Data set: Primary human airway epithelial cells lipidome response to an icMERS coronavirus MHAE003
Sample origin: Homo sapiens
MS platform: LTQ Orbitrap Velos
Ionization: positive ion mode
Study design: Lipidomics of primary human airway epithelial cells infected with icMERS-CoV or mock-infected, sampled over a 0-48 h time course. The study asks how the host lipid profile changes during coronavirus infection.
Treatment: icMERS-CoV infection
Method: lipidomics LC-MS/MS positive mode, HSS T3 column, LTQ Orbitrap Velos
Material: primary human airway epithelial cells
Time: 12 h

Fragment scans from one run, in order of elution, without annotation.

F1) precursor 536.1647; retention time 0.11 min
strong (>30%): 149.0446 281.0507 299.0613 415.0357
medium (5-30%): 167.0552 221.0840 223.0633 239.0944 341.0170 344.9756 359.0278
weak (<5%): 225.0426 297.0832 326.9651 355.0695 503.1057

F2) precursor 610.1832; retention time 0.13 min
strong (>30%): 355.0690
medium (5-30%): 149.0446 167.0551 221.0837 239.0943 281.0506 285.0090 299.0611 400.9836 415.0353 418.9946
weak (<5%): 225.0429 344.9756 373.0803 489.0523

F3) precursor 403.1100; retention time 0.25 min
strong (>30%): 323.0171 384.3321 384.9893
medium (5-30%): 93.0285 132.8235 149.0072 152.9308 155.9917 174.0363 279.2247 340.0433 347.1425 385.0813 385.9962

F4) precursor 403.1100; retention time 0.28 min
strong (>30%): 358.2215 385.4269
medium (5-30%): 321.8000 339.3939 340.3745 347.3646 357.3833 359.1082 386.2612
weak (<5%): 305.1878 313.7478 345.3870 361.0764 368.4026

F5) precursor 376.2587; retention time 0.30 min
strong (>30%): 313.2356 331.1739 341.1808 358.3504 359.1697
medium (5-30%): 169.1236 179.1373 195.1660 199.2364 213.2346 246.2583 255.2154 291.0346 293.3514 295.2646 299.2685 302.3088 312.2462 317.2234 318.3098 332.0877 359.8085

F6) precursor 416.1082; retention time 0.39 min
strong (>30%): 353.3907 371.3303 397.8458 399.4766
medium (5-30%): 269.3067 318.2021 325.3163 327.1679 339.7399 356.1145 356.9969 358.2130 360.2283 370.2003 372.3655 373.2328 375.1893 381.4623 389.7897 395.2929 398.8363 400.1921

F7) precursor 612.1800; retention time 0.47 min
strong (>30%): 221.0839 355.0688 356.0696 357.0667
medium (5-30%): 149.0445 167.0551 222.0845 223.0800 239.0938 241.0910 281.0504 283.0474 285.0088 286.0089 287.0059 299.0607 300.0614 301.0589 402.9820 417.0335 420.9933
weak (<5%): 282.0517

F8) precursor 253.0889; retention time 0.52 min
strong (>30%): 235.2684
medium (5-30%): 59.0876 138.1089 139.1679 155.1639 181.2113 193.2273 195.1889 197.2527 211.1516 236.2266
weak (<5%): 125.1038 169.1830 177.2009 179.1949 181.8354 189.1345 197.9395 209.2414 212.0861 233.0845 234.1416

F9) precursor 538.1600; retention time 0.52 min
strong (>30%): 149.0444 167.0551 281.0504 283.0478 299.0610 300.0614 301.0580 346.9731 417.0335
medium (5-30%): 150.0433 151.0411 221.0836 223.0638 225.0563 282.0508 343.0158 344.9738 345.9735 359.0273 361.0248 415.0356 416.0373

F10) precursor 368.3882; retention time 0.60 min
strong (>30%): 327.3874 350.2931 351.3718
medium (5-30%): 152.1148 209.0163 225.2867 236.1801 237.1949 245.2771 271.2462 272.1556 279.2292 280.2764 293.2693 295.0272 309.2309 311.3622 323.1621 324.1622 325.1947 333.3900 334.1664

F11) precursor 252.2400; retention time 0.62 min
strong (>30%): 138.1841 140.1606 153.1963 155.2037 195.2408
medium (5-30%): 140.9239 153.8570 181.1259 195.9643 208.1720 234.2934 235.2714
weak (<5%): 122.1463 193.1627 205.1545 211.1066 224.2607 225.1649

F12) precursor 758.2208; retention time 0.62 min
strong (>30%): 149.0443 221.0835 281.0501 299.0608 355.0682 359.0275 415.0341
medium (5-30%): 106.9203 167.0551 184.0729 225.0425 239.0942 285.0086 341.0164 344.9750 429.0880
weak (<5%): 212.7814 258.1840 269.7007 295.1039 485.7233 541.3657
